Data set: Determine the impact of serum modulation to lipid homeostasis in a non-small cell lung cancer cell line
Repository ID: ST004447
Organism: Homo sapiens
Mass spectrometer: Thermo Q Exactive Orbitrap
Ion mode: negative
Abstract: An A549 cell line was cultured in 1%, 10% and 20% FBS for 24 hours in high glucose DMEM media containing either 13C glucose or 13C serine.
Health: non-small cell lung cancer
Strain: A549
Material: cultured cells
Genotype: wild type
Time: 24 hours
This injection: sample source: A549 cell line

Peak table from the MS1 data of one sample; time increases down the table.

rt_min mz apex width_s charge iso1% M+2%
20.21 846.675 6.7e4 4 - - -
20.21 875.698 6.4e4 13 - - -
20.21 990.200 5.3e4 26 - - -
20.21 839.649 4.9e4 6 - - -
20.21 1066.254 4.5e4 13 - - -
20.24 849.656 9.3e4 7 - - -
20.24 873.692 5.2e4 5 - - -
20.25 826.622 5.2e4 2 - - -
20.25 811.178 5.2e4 11 - - -
20.27 395.390 8.1e4 7 - - -
20.27 879.184 5.3e4 23 - - -
20.28 809.180 6.3e4 48 - - -
20.28 1121.282 4.9e4 25 - - -
20.28 999.262 4.9e4 5 - - -
20.28 497.441 4.8e4 14 - - -
20.29 648.542 8.2e4 5 - - -
20.30 818.689 5.4e4 3 - - -
20.30 912.679 5.1e4 14 - - -
20.30 922.198 4.7e4 10 - - -
20.31 866.703 1.2e5 5 - - -
20.31 747.729 7.7e4 10 - - -
20.32 1034.747 9.2e4 7 1 66 -
20.32 854.665 6.6e4 6 - - -
20.32 655.162 4.7e4 5 - - -
20.33 865.100 6.0e4 25 - - -
20.34 1185.168 5.4e4 23 - - -
20.34 585.131 4.6e4 9 - - -
20.35 849.672 1.3e5 10 - - -
20.35 928.691 1.0e5 10 - - -
20.35 851.669 6.0e4 11 - - -
20.35 886.152 4.7e4 20 - - -
20.36 467.448 2.3e5 48 1 29 -
20.36 1182.241 6.2e4 16 - - -
20.36 533.118 4.8e4 15 - - -
20.36 567.079 4.7e4 16 - - -
20.36 855.202 4.6e4 19 - - -
20.36 905.200 4.5e4 10 - - -
20.36 799.674 4.5e4 4 - - -
20.37 865.717 1.3e5 10 1 40 -
20.37 830.680 5.7e4 4 - - -
20.37 671.125 5.4e4 20 - - -
20.37 1114.210 5.1e4 16 - - -
20.37 995.677 4.9e4 7 - - -
20.37 874.213 4.7e4 10 - - -
20.37 872.740 4.6e4 7 - - -
20.38 850.675 7.3e4 13 - - -
20.38 875.749 5.1e4 7 - - -
20.39 864.714 9.4e4 11 - - -
20.39 678.608 5.8e4 4 - - -
20.40 393.172 5.8e4 39 - - -
20.41 717.718 1.5e5 8 1 55 -
20.42 823.134 7.5e4 33 - - -
20.42 694.130 4.7e4 15 - - -
20.44 1113.206 1.1e5 156 - - -
20.44 592.100 5.7e4 21 - - -
20.44 1079.190 5.6e4 20 - - -
20.45 921.164 1.3e5 44 - - -
20.45 751.572 7.4e4 7 - - -
20.45 1054.214 6.1e4 19 1 66 -
20.45 1015.176 6.0e4 29 - - -
20.45 1050.195 5.5e4 29 - - -
20.45 938.227 5.0e4 14 - - -
20.46 654.583 1.5e5 7 1 38 -
20.46 535.547 7.0e4 10 - - -
20.46 901.671 6.3e4 11 1 61 -
20.46 822.140 5.7e4 32 - - -
20.46 734.144 4.9e4 22 - - -
20.46 564.105 4.9e4 14 - - -
20.47 873.707 1.0e5 10 1 84 -
20.47 1118.228 5.1e4 25 - - -
20.48 1057.142 6.1e4 28 - - -
20.49 848.697 1.4e5 15 - - -
20.49 758.604 7.7e4 8 - - -
20.49 823.654 6.6e4 11 - - -
20.49 836.693 5.7e4 8 - - -
20.50 872.704 1.7e5 11 - - -
20.50 759.607 9.5e4 10 1 50 66
20.50 607.111 4.9e4 16 - - -
20.51 1121.155 6.0e4 37 - - -
20.51 1009.159 5.8e4 17 - - -
20.51 694.113 5.6e4 22 - - -
20.51 753.104 5.0e4 15 - - -
20.51 991.194 5.0e4 7 - - -
20.52 898.707 8.6e4 7 1 59 -
20.53 881.132 6.9e4 40 - - -
20.53 904.727 5.3e4 4 - - -
20.54 1072.197 2.0e5 161 - - -
20.54 729.122 8.1e4 158 - - -
20.54 782.613 7.0e4 11 - - -
20.54 499.089 6.6e4 26 - - -
20.54 863.167 6.6e4 23 - - -
20.54 785.108 5.9e4 20 - - -
20.54 1143.202 5.5e4 17 - - -
20.55 857.151 1.1e5 161 - - -
20.55 929.114 6.3e4 41 - - -
20.55 986.181 5.8e4 18 - - -
20.55 798.159 5.0e4 19 - - -
20.56 993.128 6.1e4 44 - - -
20.56 758.127 5.9e4 26 - - -
20.56 735.139 5.8e4 28 - - -
20.56 945.146 5.7e4 18 - - -
20.56 799.153 5.5e4 23 - - -
20.56 848.626 4.8e4 4 - - -
20.56 630.099 4.5e4 4 - - -
20.57 1199.220 2.6e5 196 - - -
20.57 835.654 8.7e4 13 1 58 -
20.57 881.156 7.2e4 28 - - -
20.57 1121.224 5.4e4 25 - - -
20.57 641.130 5.4e4 22 - - -
20.58 751.125 2.6e5 157 - - -
20.58 943.684 8.9e4 11 1 66 -
20.58 855.717 7.0e4 12 - - -
20.58 758.145 6.2e4 20 - - -
20.58 1073.171 5.1e4 11 - - -
20.58 922.167 4.8e4 22 - - -
20.59 817.119 6.2e4 19 - - -
20.59 568.119 4.4e4 16 - - -
20.60 913.671 1.1e5 13 - - -
20.61 765.631 1.5e5 10 1 57 -
20.62 836.719 1.1e5 5 - - -
20.62 849.698 1.0e5 18 1 54 70
20.62 895.702 8.9e4 5 - - -
20.62 708.620 8.4e4 5 - - -
20.62 712.633 7.1e4 3 - - -
20.62 710.626 7.1e4 4 - - -
20.62 899.713 5.3e4 3 - - -
20.62 941.182 5.2e4 26 - - -
20.63 877.702 2.6e5 10 - - -
20.63 832.704 2.6e5 5 1 43 70
20.63 946.701 2.4e5 6 1 55 67
20.63 889.682 1.4e5 6 1 63 -
20.63 930.651 1.3e5 5 1 52 -
20.63 806.614 1.3e5 7 1 57 -
20.63 950.715 1.1e5 6 - - -
20.63 898.779 1.1e5 6 1 59 81
20.63 1008.669 8.7e4 5 - - -
20.63 936.671 6.2e4 5 - - -
20.63 954.728 5.7e4 4 - - -
20.63 922.199 5.4e4 11 - - -
20.63 698.590 5.3e4 4 - - -
20.63 549.562 5.1e4 5 - - -
20.63 661.145 5.0e4 10 - - -
20.64 838.726 8.5e4 4 - - -
20.64 952.722 8.3e4 4 - - -
20.64 842.739 7.0e4 2 - - -
20.64 840.732 6.3e4 4 - - -
20.64 853.711 6.1e4 11 - - -
20.64 949.227 5.5e4 10 - - -
20.64 956.736 5.1e4 3 - - -
20.64 904.798 5.0e4 2 - - -
20.65 493.086 6.4e4 40 - - -
20.65 999.262 6.3e4 19 - - -
20.65 914.675 6.0e4 9 - - -
20.65 525.489 5.3e4 8 - - -
20.65 719.132 5.1e4 11 - - -
20.65 783.146 5.1e4 16 - - -
20.65 919.216 4.4e4 14 - - -
20.66 581.564 8.4e4 4 - - -
20.66 841.187 5.9e4 25 - - -
20.66 655.161 5.7e4 7 - - -
20.66 1185.238 5.5e4 8 - - -
20.66 811.178 5.2e4 7 - - -
20.67 973.210 5.1e4 41 - - -
20.67 809.179 4.9e4 10 - - -
20.68 653.662 2.6e5 5 1 43 -
20.68 813.648 2.4e5 6 1 53 -
20.68 767.657 1.4e5 5 1 49 -
20.68 585.131 6.4e4 18 - - -
20.68 847.159 6.0e4 6 - - -
20.68 858.186 5.7e4 35 - - -
20.68 551.542 4.9e4 14 - - -
20.68 1121.281 4.7e4 7 - - -
20.68 804.583 4.5e4 8 - - -
20.69 688.633 1.3e5 7 - - -
20.70 704.664 1.6e5 5 1 51 98
20.70 702.658 1.5e5 6 - - -
20.70 298.156 4.6e4 8 - - -
20.71 481.463 2.7e5 58 1 36 -
20.71 709.614 1.2e5 5 - - -
20.71 708.678 8.9e4 5 - - -
20.72 688.616 6.3e4 3 - - -
20.72 543.501 4.9e4 10 - - -
20.73 686.611 1.1e5 5 - - -
20.73 830.653 9.7e4 9 - - -
20.73 1114.209 6.2e4 10 - - -
20.73 844.652 5.6e4 13 - - -
20.73 817.119 5.4e4 11 - - -
20.73 592.100 5.3e4 6 - - -
20.73 865.100 4.9e4 9 - - -
20.73 832.660 4.7e4 2 - - -
20.73 248.961 4.6e4 7 - - -
20.73 1045.720 4.4e4 5 - - -
20.74 826.640 2.4e5 10 1 50 49
20.74 829.650 1.1e5 8 - - -
20.74 219.845 4.8e4 8 - - -
20.74 496.483 4.6e4 6 - - -
20.74 858.153 4.4e4 8 - - -
20.75 831.667 7.4e4 10 - - -
20.75 1057.141 6.2e4 130 - - -
20.75 753.104 5.8e4 13 - - -
20.75 833.662 4.7e4 3 - - -
20.76 568.119 5.1e4 12 - - -
20.77 1050.194 5.2e4 7 - - -
20.78 663.161 5.4e4 35 - - -
20.78 863.167 5.2e4 13 - - -
20.78 257.819 5.1e4 9 - - -
20.78 1054.213 5.0e4 10 - - -
20.78 479.071 4.9e4 8 - - -
20.79 876.658 7.5e4 7 1 74 -
20.79 986.181 5.9e4 14 - - -
20.79 967.829 5.5e4 4 - - -
20.79 1002.239 4.9e4 10 - - -
20.80 852.688 1.8e5 5 1 46 74
20.80 924.685 7.8e4 4 - - -
20.80 545.158 6.0e4 43 - - -
20.81 874.752 2.8e5 16 - - -
20.81 878.771 1.7e5 6 - - -
20.81 656.579 1.1e5 5 - - -
20.81 882.780 8.7e4 14 - - -
20.81 932.712 6.9e4 4 - - -
20.81 696.620 5.4e4 4 - - -
20.81 758.144 5.2e4 13 - - -
20.81 934.719 5.1e4 4 - - -
20.81 666.143 5.0e4 11 - - -
20.81 1185.168 4.7e4 12 - - -
20.82 876.764 2.5e5 6 - - -
20.82 666.608 2.2e5 5 1 47 35
20.82 880.773 1.1e5 15 - - -
20.82 884.791 6.0e4 3 - - -
20.82 922.167 5.3e4 11 - - -
20.82 255.822 4.4e4 10 - - -
20.83 800.624 2.5e5 17 1 57 -
20.83 846.667 1.6e5 11 1 50 -
20.83 889.728 6.6e4 9 - - -
20.83 322.069 5.7e4 29 - - -
20.83 945.147 5.2e4 11 - - -
20.83 670.622 4.8e4 3 - - -
20.83 938.224 4.7e4 8 - - -
20.84 817.141 5.2e4 11 - - -
20.84 1079.189 5.0e4 12 - - -
20.85 848.701 5.8e4 4 - - -
20.85 1009.159 5.6e4 13 - - -
20.85 567.078 5.3e4 10 - - -
20.85 949.227 5.0e4 18 - - -
20.85 1143.202 5.0e4 9 - - -
20.85 728.646 4.8e4 2 - - -
20.86 803.634 8.4e4 17 - - -
20.86 789.777 7.5e4 6 - - -
20.87 874.708 9.1e4 4 - - -
20.87 953.704 7.0e4 13 - - -
20.87 735.138 6.2e4 9 - - -
20.87 891.734 5.1e4 7 - - -
20.88 917.705 1.5e5 13 - - -
20.88 919.711 1.3e5 15 - - -
20.88 915.698 8.6e4 17 - - -
20.88 923.724 5.9e4 10 - - -
20.88 805.641 5.7e4 13 - - -
20.88 529.053 5.7e4 46 - - -
20.88 895.701 5.1e4 14 - - -
20.88 483.442 4.8e4 13 - - -
20.89 855.202 5.0e4 22 - - -
20.89 922.199 4.9e4 18 - - -
20.90 670.130 4.4e4 13 - - -
20.91 920.714 7.9e4 13 - - -
20.91 893.695 5.8e4 24 - - -
20.91 809.179 5.5e4 17 - - -
20.92 995.677 1.5e5 13 - - -
20.92 918.707 1.2e5 12 - - -
20.92 854.655 1.0e5 6 - - -
20.92 855.658 9.2e4 6 1 68 -
20.92 916.701 8.1e4 13 - - -
20.92 932.704 7.3e4 8 - - -
20.92 896.683 5.1e4 10 - - -
20.93 879.766 1.6e5 12 - - -
20.93 799.677 1.5e5 11 1 73 -
20.93 914.694 1.4e5 14 - - -
20.93 921.718 9.9e4 14 1 54 -
20.93 907.629 8.3e4 13 - - -
20.93 939.728 6.8e4 11 - - -
20.93 888.679 6.8e4 22 - - -
20.93 892.692 5.2e4 15 - - -
20.94 877.759 2.6e5 12 - - -
20.94 876.689 2.1e5 13 1 47 -
20.94 917.658 1.9e5 14 1 55 -
20.94 933.708 9.0e4 13 - - -
20.94 985.648 7.0e4 12 1 64 -
20.95 682.595 8.8e4 6 - - -
20.95 698.645 8.2e4 4 - - -
20.95 935.714 7.7e4 12 - - -
20.95 996.680 7.7e4 13 - - -
20.95 686.609 7.0e4 2 - - -
20.95 704.664 6.8e4 2 - - -
20.95 937.721 6.5e4 12 - - -
20.95 894.732 6.1e4 3 - - -
20.95 706.670 5.1e4 4 - - -
20.95 708.677 4.9e4 4 - - -
20.96 692.624 1.8e5 7 1 51 73
20.96 696.637 1.3e5 6 1 47 -
20.96 881.772 1.3e5 12 - - -
20.96 892.726 9.7e4 4 - - -
20.96 527.467 6.6e4 16 - - -
20.96 887.792 5.6e4 6 - - -
20.96 999.262 5.0e4 11 - - -
20.96 231.932 4.6e4 18 - - -
20.96 702.657 4.6e4 2 - - -
20.96 919.216 4.5e4 8 - - -
20.96 655.162 4.5e4 9 - - -
20.97 931.701 1.4e5 11 - - -
20.97 883.779 9.7e4 10 1 54 82
20.97 941.736 6.5e4 8 - - -
20.97 801.682 6.3e4 8 - - -
20.97 878.695 6.0e4 9 - - -
20.97 941.182 5.8e4 26 - - -
20.97 909.627 5.4e4 5 - - -
20.97 666.143 5.3e4 35 - - -
20.97 622.117 5.3e4 33 - - -
20.97 825.195 4.9e4 5 - - -
20.98 759.766 1.3e5 7 1 48 -
20.98 804.637 9.7e4 16 - - -
20.98 855.693 6.2e4 14 - - -
20.98 997.683 5.1e4 6 - - -
20.99 919.662 5.2e4 7 - - -
21.00 802.631 1.3e5 17 - - -
21.00 539.505 9.7e4 54 - - -
21.00 891.689 6.7e4 18 - - -
21.00 806.644 5.4e4 13 - - -
21.00 553.503 5.0e4 9 - - -
21.01 525.471 8.5e4 56 - - -
21.01 1121.223 6.0e4 72 - - -
21.01 858.713 5.6e4 2 - - -
21.01 973.209 5.2e4 29 - - -
21.01 849.123 5.1e4 22 - - -
21.02 826.640 6.8e4 6 - - -
21.02 783.146 5.1e4 10 - - -
21.04 1185.236 4.5e4 5 - - -
21.06 750.144 4.4e4 2 - - -
21.07 1182.240 5.3e4 28 - - -
21.07 483.442 5.1e4 4 - - -
21.09 495.479 1.9e5 43 1 42 -
21.09 866.673 4.6e4 13 - - -
21.09 913.136 4.5e4 4 - - -
21.11 1114.209 5.6e4 106 - - -
21.12 704.620 1.0e5 5 - - -
21.12 702.614 9.6e4 4 - - -
21.12 874.212 4.8e4 7 - - -
21.13 710.635 2.6e5 6 1 50 66
21.13 722.675 1.3e5 6 1 46 91
21.13 726.689 1.1e5 5 - - -
21.13 718.664 9.9e4 5 1 43 98
21.13 423.421 7.5e4 9 - - -
21.13 706.628 6.9e4 4 - - -
21.13 577.594 5.1e4 4 - - -
21.14 714.649 1.6e5 6 1 49 88
21.14 700.606 1.5e5 5 1 53 -
21.14 664.628 7.5e4 6 - - -
21.14 728.695 7.5e4 4 - - -
21.15 708.634 4.4e4 4 - - -
21.16 680.624 1.3e5 7 1 50 42
21.16 670.594 7.4e4 5 - - -
21.18 784.628 7.0e4 10 - - -
21.18 814.640 5.4e4 10 - - -
21.19 865.100 5.3e4 26 - - -
21.20 839.669 5.2e4 4 - - -
21.21 793.662 1.6e5 7 1 53 -
21.21 922.198 5.6e4 15 - - -
21.21 1116.249 5.3e4 11 - - -
21.21 1130.266 5.2e4 11 - - -
21.21 905.200 4.4e4 10 - - -
21.21 913.137 4.4e4 5 - - -
21.22 1136.210 2.0e5 186 - - -
21.23 493.086 5.2e4 48 - - -
21.23 527.467 4.6e4 11 - - -
21.24 900.723 2.0e5 5 1 59 27
21.24 906.743 1.1e5 6 1 50 56
21.24 890.694 5.7e4 3 - - -
21.24 860.194 4.8e4 10 - - -
21.24 1073.170 4.7e4 13 - - -
21.24 811.178 4.7e4 4 - - -
21.25 752.127 8.4e4 157 - - -
21.25 910.757 5.3e4 2 - - -
21.25 591.610 4.8e4 3 - - -
21.25 379.156 4.8e4 17 - - -
21.25 750.145 4.7e4 7 - - -
21.27 944.169 1.9e5 161 - - -
21.27 1137.214 8.2e4 197 - - -
21.27 919.215 4.8e4 16 - - -
21.28 985.178 1.2e5 162 - - -
21.28 1009.184 8.7e4 192 - - -
21.30 599.567 7.5e4 6 - - -
21.30 855.676 6.9e4 7 - - -
21.30 874.213 5.1e4 13 - - -
21.31 856.679 6.1e4 6 - - -
21.32 1008.182 2.1e5 161 - - -
21.32 720.656 8.0e4 5 - - -
21.32 858.686 7.6e4 11 - - -
21.32 953.204 5.1e4 11 - - -
21.33 854.671 9.9e4 9 - - -
21.34 1045.719 4.6e4 10 - - -
21.35 1073.199 7.8e4 194 - - -
21.36 1183.237 5.1e4 8 - - -
